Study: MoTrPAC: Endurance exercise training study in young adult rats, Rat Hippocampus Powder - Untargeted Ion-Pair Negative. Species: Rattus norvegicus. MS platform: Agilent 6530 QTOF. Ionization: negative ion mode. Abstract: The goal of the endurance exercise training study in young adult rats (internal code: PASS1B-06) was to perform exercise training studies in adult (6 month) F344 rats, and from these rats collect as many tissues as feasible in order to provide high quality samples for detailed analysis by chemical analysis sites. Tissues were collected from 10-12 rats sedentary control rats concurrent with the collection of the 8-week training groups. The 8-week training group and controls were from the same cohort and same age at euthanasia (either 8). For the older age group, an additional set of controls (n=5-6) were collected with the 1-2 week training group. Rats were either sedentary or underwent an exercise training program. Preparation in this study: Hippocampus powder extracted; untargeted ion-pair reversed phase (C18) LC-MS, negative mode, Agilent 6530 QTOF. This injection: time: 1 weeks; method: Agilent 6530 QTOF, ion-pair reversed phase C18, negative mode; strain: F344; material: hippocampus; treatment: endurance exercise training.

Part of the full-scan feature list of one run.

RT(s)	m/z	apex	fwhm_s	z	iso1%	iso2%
556	846.158	5.9e3	5	1	37	-
557	635.122	8.0e3	5	1	27	-
558	613.140	1.2e5	6	1	28	7
558	61.989	2.0e4	8	-	-	-
558	698.117	1.1e4	5	1	30	8
558	608.315	5.5e3	5	1	31	-
558	837.086	5.5e3	4	1	28	12
559	604.070	9.0e4	6	1	22	-
559	605.339	3.8e4	5	1	33	7
559	626.052	7.9e3	6	1	21	-
560	587.030	2.2e4	8	1	18	5
560	1192.105	1.2e4	5	1	40	-
560	599.195	7.8e3	4	1	22	-
560	1175.066	5.4e3	7	1	48	-
560	1179.194	5.4e3	6	1	51	26
561	565.048	2.4e5	8	1	17	5
561	1170.123	2.0e4	6	1	39	-
561	1153.083	1.2e4	5	1	35	17
562	1172.128	5.4e4	5	1	39	15
562	1131.101	2.8e4	6	1	36	13
562	1194.110	2.0e4	6	1	35	14
563	784.060	9.3e3	8	1	25	-
563	801.100	6.3e3	7	1	23	-
563	706.000	6.0e3	4	1	35	-
564	606.075	4.9e5	8	1	21	5
564	762.078	1.4e4	7	1	32	9
565	803.104	3.4e4	7	1	25	9
565	628.056	2.5e4	9	1	20	6
566	825.086	1.7e4	8	1	27	11
570	562.084	1.2e4	11	-	-	-
572	371.071	7.1e4	11	1	15	3
572	568.101	4.5e4	7	1	20	5
572	787.111	1.8e4	5	1	36	9
572	590.083	1.8e4	7	1	21	6
572	765.130	1.6e4	6	1	26	10
572	393.053	9.9e3	8	1	19	-
572	785.104	9.5e3	6	1	30	-
572	809.093	8.6e3	5	1	29	-
573	174.041	2.6e4	11	1	9	-
573	588.075	2.5e4	8	1	26	-
573	1006.124	7.2e3	6	1	46	24
573	584.067	5.9e3	8	1	28	9
575	649.365	1.9e4	7	1	30	9
577	755.095	6.5e3	5	1	29	-
578	733.386	3.4e4	6	1	35	9
578	736.361	2.1e4	6	1	32	11
578	1139.116	1.3e4	6	1	42	22
579	558.065	1.7e5	7	1	20	5
579	1117.134	1.6e4	5	1	39	17
579	580.046	1.0e4	7	1	24	-
579	1161.099	7.5e3	5	1	36	14
579	643.042	6.4e3	8	1	36	11
580	665.068	1.5e4	7	1	21	12
580	1023.071	1.2e4	6	1	39	16
580	788.068	9.0e3	5	1	26	-
580	525.020	5.9e3	7	-	-	-
581	1001.088	2.0e4	6	1	36	14
582	885.041	1.3e4	7	1	33	9
582	907.023	1.0e4	7	1	28	10
583	442.017	2.2e4	8	1	13	4
583	846.021	7.1e3	6	1	34	-
585	693.391	3.2e4	6	1	35	8
585	61.989	1.6e4	23	-	-	-
585	696.366	1.5e4	6	1	28	8
585	694.128	1.2e4	12	1	26	-
585	930.476	6.2e3	10	1	49	-
587	982.991	3.6e5	4	1	20	4
587	980.017	3.5e5	4	1	23	5
587	1009.990	1.3e4	3	1	7	-
587	955.971	1.3e4	3	-	-	-
587	1033.989	1.2e4	3	-	-	-
587	1017.963	8.1e3	3	-	-	-
587	1051.945	7.4e3	4	-	-	-
588	742.068	5.5e4	7	1	25	8
588	840.035	1.8e4	5	1	25	13
588	620.020	5.9e3	7	1	24	-
588	507.140	5.9e3	7	1	28	15
589	777.412	2.7e4	6	1	40	13
590	780.387	2.2e4	7	1	40	13
590	686.098	1.5e4	6	1	27	-
590	784.066	1.0e4	4	1	26	9
590	762.084	9.4e3	4	1	24	-
590	96.961	8.1e3	9	-	-	-
591	664.118	2.7e5	6	1	28	6
591	1026.094	1.3e4	5	1	33	12
591	1082.062	1.0e4	5	1	31	14
592	1004.113	2.9e4	6	1	35	12
592	971.527	5.5e3	23	-	-	-
593	1040.962	2.1e4	6	1	24	11
593	700.967	1.8e4	8	1	23	8
593	1091.146	1.6e4	7	1	39	18
593	1062.944	6.3e3	6	1	20	-
594	678.985	6.8e4	7	1	16	7
594	338.989	6.1e4	7	1	8	3
594	1018.980	5.8e3	7	1	31	-
595	766.019	2.5e5	6	1	20	7
595	1193.046	3.6e4	7	1	32	12
595	1127.995	3.3e4	6	1	29	13
595	572.080	3.0e4	7	1	19	6
595	788.000	3.0e4	8	1	21	7
595	1106.013	2.7e4	6	1	30	11
595	740.392	1.5e4	8	1	40	13
595	737.418	1.3e4	8	1	40	11
596	426.022	1.4e5	8	1	14	3
596	853.051	1.1e5	7	1	28	9
596	1149.978	9.0e3	8	1	34	16
596	974.503	7.6e3	22	1	45	17
597	796.029	9.7e3	6	1	25	9
597	511.000	7.6e3	11	-	-	-
597	448.005	7.0e3	10	1	19	-
597	809.981	5.4e3	9	1	23	-
598	824.414	1.7e4	8	1	41	12
598	875.033	1.7e4	10	1	28	12
598	660.974	9.5e3	6	-	-	-
598	692.999	6.3e3	6	-	-	-
599	821.438	1.7e4	7	1	42	13
599	748.007	1.4e4	6	1	28	10
599	780.033	9.5e3	6	-	-	-
601	640.031	8.5e3	6	1	25	-
602	191.020	8.1e3	6	-	-	-
604	781.444	2.3e4	7	1	32	13
605	784.419	1.8e4	8	1	38	15
605	1015.554	1.3e4	13	1	48	-
606	1018.529	2.1e4	11	1	50	20
607	868.440	3.4e4	7	1	40	15
607	865.465	2.1e4	7	1	47	14
608	1062.555	5.0e4	9	1	53	16
608	1059.580	2.4e4	11	1	54	22
612	828.444	2.0e4	7	1	34	11
612	678.985	1.3e4	6	1	18	7
612	825.469	1.3e4	8	1	45	12
612	700.966	7.4e3	6	1	16	-
615	912.465	2.0e4	8	1	48	17
615	909.490	1.3e4	8	1	48	15
616	1103.606	3.0e4	12	1	52	20
617	1106.581	5.5e4	12	1	52	20
617	422.088	2.3e4	7	1	18	8
620	1150.608	7.1e4	7	1	57	22
620	872.472	1.3e4	6	1	46	14
620	869.496	9.2e3	6	1	38	14
621	1147.633	3.8e4	8	1	52	21
621	1194.634	3.5e4	12	1	59	20
621	956.493	1.2e4	5	1	41	15
621	953.517	7.8e3	6	1	51	19
623	1021.173	5.3e3	6	1	38	18
624	999.192	1.4e4	5	1	46	18
624	673.120	1.2e4	7	1	30	-
624	615.141	7.2e3	6	1	24	-
625	629.157	2.6e5	6	1	28	7
625	607.174	2.2e5	6	1	27	7
625	303.084	2.1e5	6	1	15	2
625	955.229	7.7e4	6	1	39	13
625	651.138	5.7e4	6	1	28	10
625	977.211	4.5e4	5	1	41	15
625	285.073	4.0e4	6	1	11	-
625	325.066	1.6e4	6	1	14	-
625	645.123	7.8e3	5	1	23	-
625	971.195	6.2e3	6	1	40	-
625	993.176	5.7e3	5	1	33	14
629	1191.658	2.3e4	18	1	67	29
629	766.156	7.0e3	5	1	32	-
630	788.139	1.5e4	5	1	36	-
630	687.107	1.0e4	7	1	29	-
630	810.121	5.5e3	5	1	24	-
631	462.067	3.3e4	7	1	16	3
632	484.049	1.8e4	7	1	19	4
632	345.134	9.5e3	7	1	25	-
632	925.140	8.3e3	5	1	42	15
632	947.122	6.7e3	6	1	40	13
633	691.276	5.8e4	6	1	45	12
633	408.130	2.2e4	7	1	28	10
633	713.258	7.2e3	6	1	40	19
633	852.172	6.0e3	5	1	34	15
633	445.060	5.6e3	7	1	29	-
635	146.966	6.1e3	14	-	-	-
638	579.027	2.5e4	7	1	22	6
640	686.142	8.8e3	7	1	38	20
643	784.150	3.3e4	7	1	37	9
643	806.132	7.3e3	7	1	39	14
643	991.208	6.2e3	8	1	46	21
649	663.114	1.3e4	5	1	34	8
649	320.063	8.4e3	9	1	17	-
649	685.096	5.5e3	6	1	24	-
651	849.039	1.1e4	7	1	32	11
651	871.022	5.7e3	7	1	20	-
653	744.083	1.1e4	7	1	27	10
654	505.989	6.0e4	7	1	13	4
654	527.971	1.4e4	8	1	14	5
654	1012.983	1.4e4	6	1	27	9
654	1034.965	1.3e4	6	1	24	11
654	1056.945	5.9e3	6	1	24	-
675	326.194	2.2e4	30	-	-	-
675	1124.086	8.0e3	10	1	45	25
675	130.945	7.9e3	34	1	16	-
677	1071.176	8.3e4	7	1	41	22
677	1093.158	3.6e4	8	1	42	19
677	124.984	1.6e4	21	-	-	-
677	1115.139	1.6e4	8	1	40	25
677	1137.121	9.0e3	9	1	48	20
677	1159.103	5.7e3	9	1	41	22
682	766.107	1.7e5	6	1	26	11
682	788.089	5.1e4	7	1	26	11
682	810.071	1.4e4	7	1	28	12
683	895.048	1.4e4	7	1	30	13
683	873.066	1.4e4	7	1	28	10
683	1065.003	6.2e3	8	1	36	19
688	830.099	5.9e3	8	1	27	-
689	808.118	1.4e4	7	1	34	-
716	399.323	8.7e3	9	1	25	-
716	402.298	7.9e3	10	1	20	-
807	558.328	6.8e3	6	1	42	-
808	473.217	1.9e4	6	1	30	7
808	59.015	7.0e3	8	-	-	-
817	448.174	6.8e3	6	-	-	-
824	537.342	5.3e3	7	1	49	-
825	515.314	6.5e3	7	1	30	27
826	542.333	3.3e5	6	1	32	7
826	539.359	2.9e5	7	1	33	8
826	61.989	1.4e5	10	-	-	-
826	1019.703	1.6e4	6	1	61	25
826	146.966	1.1e4	52	-	-	-
834	59.014	8.2e3	18	-	-	-
840	470.261	9.2e3	18	-	-	-
845	326.188	1.1e4	5	-	-	-
847	980.000	2.8e4	5	-	-	-
851	365.220	6.0e4	7	1	17	3
851	302.225	1.0e4	7	1	14	-
855	470.253	1.6e4	17	1	37	15
855	654.404	6.0e3	7	1	33	-
857	326.186	1.1e4	10	-	-	-
859	605.046	6.5e3	3	-	-	-
860	808.206	8.0e3	7	1	30	-
860	520.072	7.4e3	10	-	-	-
861	529.345	2.7e5	10	1	28	-
861	350.121	7.6e4	7	1	16	6
861	638.253	3.7e4	6	1	30	15
861	435.096	1.8e4	9	1	20	9
861	1129.544	1.5e4	5	1	53	34
861	926.386	1.4e4	5	1	48	26
861	673.411	8.6e3	6	1	57	-
862	265.145	1.4e6	5	1	14	5
862	531.298	1.1e6	5	1	30	13
862	716.509	8.8e5	5	1	45	19
862	660.447	5.6e5	4	1	36	16
862	732.503	5.0e5	6	1	43	17
862	553.278	2.2e5	6	1	28	12
862	347.146	3.5e4	6	1	18	6
862	841.411	3.3e4	5	1	49	26
862	730.523	2.5e4	5	1	41	-
862	676.442	2.4e4	4	1	37	16
862	702.492	2.1e4	5	1	37	16
862	725.472	2.1e4	4	1	38	19
862	429.148	1.4e4	7	1	23	-
862	723.229	1.4e4	7	1	27	17
862	432.122	9.9e3	6	1	21	-
862	96.959	9.7e3	6	-	-	-
862	635.281	6.6e3	5	1	40	-
862	511.150	6.4e3	6	1	24	-
862	1186.132	6.4e3	6	-	-	-
862	688.476	6.2e3	5	-	-	-
863	563.300	1.7e4	7	1	33	15
863	748.511	1.1e4	6	1	45	24
863	692.451	7.0e3	6	1	46	-
863	328.138	6.9e3	8	-	-	-
863	1011.361	6.3e3	7	1	48	32
864	764.507	9.6e3	9	1	49	26
864	585.281	9.0e3	6	1	30	-
866	297.148	3.7e4	8	1	19	5
866	561.349	1.3e4	9	1	32	-
872	572.302	6.3e3	12	-	-	-
873	1153.679	1.8e4	8	-	-	-
873	1198.707	1.5e4	9	-	-	-
873	1109.654	1.2e4	9	-	-	-
873	1065.630	6.8e3	10	1	74	24
874	1156.661	2.4e4	6	1	65	27
874	1112.631	1.7e4	9	1	56	27
874	1024.581	7.4e3	9	1	53	14
875	1068.603	1.1e4	7	1	55	23
877	980.015	2.2e5	4	1	23	4
877	982.991	2.2e5	3	1	21	4
877	1040.036	1.6e4	3	1	9	-
878	313.169	7.9e3	6	-	-	-
879	311.168	1.3e5	10	-	-	-
879	575.372	3.9e4	10	1	35	13
879	396.146	2.1e4	9	1	21	8
879	421.227	1.8e4	6	1	21	8
879	566.101	8.1e3	8	1	20	-
879	361.187	7.8e3	6	1	25	34
879	301.166	7.6e3	6	1	33	-
880	393.171	8.0e3	8	1	23	-
880	501.344	6.9e3	4	1	34	29
880	623.344	5.6e3	8	1	40	-
881	199.170	1.7e4	6	1	17	-
881	481.124	7.9e3	9	1	28	-
881	651.079	6.1e3	8	1	21	-
882	643.288	1.3e4	6	1	34	-
884	619.288	1.8e5	6	1	32	8
884	704.264	2.7e4	7	1	37	9
884	701.290	1.1e4	6	1	36	-
884	789.241	9.7e3	7	1	37	-
884	874.219	6.3e3	7	1	34	-
885	1091.653	1.1e4	6	1	52	25
885	1135.680	6.6e3	7	1	50	40
886	568.266	6.2e4	6	1	30	6
886	1006.576	3.3e4	7	1	55	17
886	1050.602	2.7e4	7	1	54	22
886	1003.601	2.6e4	7	1	62	20
886	1047.627	1.9e4	7	1	54	26
886	1094.630	1.5e4	6	1	61	32
886	653.243	1.4e4	6	1	32	9
886	1138.655	1.0e4	7	1	57	27
886	675.225	5.6e3	7	1	33	19
887	393.259	5.0e4	6	1	23	4
887	871.522	5.0e4	6	1	46	14
887	915.548	4.5e4	7	1	50	16
887	962.550	4.0e4	6	-	-	-
887	959.575	3.9e4	6	1	49	16
887	918.524	3.8e4	7	-	-	-
887	555.271	3.5e4	6	1	37	9
887	874.499	2.9e4	6	-	-	-
887	963.597	1.9e4	6	1	52	20
887	1054.633	7.5e3	7	1	61	30
887	640.248	5.6e3	6	1	35	-
887	544.278	5.5e3	14	1	50	-
888	61.989	1.3e5	13	-	-	-
888	827.497	4.4e4	7	1	44	14
888	783.471	3.2e4	7	1	49	13
888	919.575	3.1e4	6	1	46	14
888	739.445	2.0e4	6	1	36	10
888	830.473	1.9e4	6	-	-	-
888	966.581	1.8e4	7	1	57	19
888	1010.606	1.3e4	6	1	53	17
888	695.419	1.0e4	6	1	35	11
888	786.448	8.5e3	7	-	-	-
889	875.551	4.0e4	7	1	50	13
889	922.555	2.1e4	6	1	50	18
889	878.530	2.0e4	7	1	48	18
889	531.271	1.5e4	6	1	25	-
889	495.138	7.3e3	11	-	-	-
890	325.183	1.2e5	11	1	27	-
890	831.527	4.4e4	6	1	47	15
890	787.502	4.2e4	6	1	41	12
890	293.178	2.9e4	5	1	15	7
890	410.160	1.9e4	11	1	23	8
890	59.014	1.5e4	10	-	-	-
890	834.504	1.5e4	6	1	43	22
890	557.383	1.2e4	5	1	36	-
891	743.476	3.1e4	8	1	44	10
891	699.450	1.9e4	8	1	42	10
891	790.479	8.1e3	5	1	50	-
891	658.416	5.7e3	5	1	41	30
892	589.387	2.6e4	12	1	37	12
892	655.424	8.7e3	7	-	-	-
896	524.277	7.0e4	13	1	33	7
896	609.254	1.6e4	12	1	26	7
896	606.279	7.3e3	10	1	29	-
896	972.366	6.4e3	6	-	-	-
897	626.345	1.7e4	7	1	41	9
897	629.320	1.3e4	9	1	41	14
898	500.277	2.9e4	13	1	31	6
898	585.254	6.9e3	12	-	-	-
898	1052.335	5.6e3	5	1	53	20
899	605.320	3.5e4	7	1	29	8
899	602.346	3.4e4	7	1	34	9
899	571.289	1.6e4	6	-	-	-
901	718.417	1.5e4	6	1	50	13
902	1184.700	1.0e4	9	1	65	32
902	510.293	9.9e3	6	-	-	-
903	339.200	4.1e4	10	1	22	6
903	603.404	1.0e4	12	1	36	22
903	1140.673	6.8e3	10	1	69	35
904	597.304	1.4e4	6	1	30	-
904	483.273	1.1e4	6	1	33	7
905	698.287	8.1e4	6	1	37	8
905	695.312	7.7e4	5	1	42	9
905	424.178	5.7e3	12	1	31	-
908	522.284	1.4e4	7	1	34	-
909	509.289	3.3e4	7	-	-	-
910	594.267	6.4e3	7	-	-	-
913	255.233	6.6e3	8	-	-	-
914	544.326	1.1e4	5	1	35	-
914	524.319	8.7e3	6	1	29	-
914	668.314	8.0e3	5	-	-	-
914	753.292	5.9e3	5	-	-	-
915	583.336	4.9e4	6	1	30	9
915	580.362	4.0e4	6	-	-	-
915	687.383	5.5e3	9	1	43	-
916	452.278	2.7e4	6	1	24	6
916	528.311	8.1e3	8	-	-	-
916	1004.336	7.3e3	6	1	39	17
916	537.256	5.8e3	6	1	24	-
917	1078.661	9.2e3	14	-	-	-
918	554.347	2.4e5	8	1	30	6
918	1052.653	3.7e4	6	1	56	19
918	146.966	2.7e4	23	-	-	-
918	642.299	2.6e4	9	1	31	-
918	636.349	2.3e4	8	1	29	12
918	227.202	1.6e4	5	1	18	-
918	722.534	1.5e4	5	1	50	12
918	727.276	1.1e4	9	1	30	10
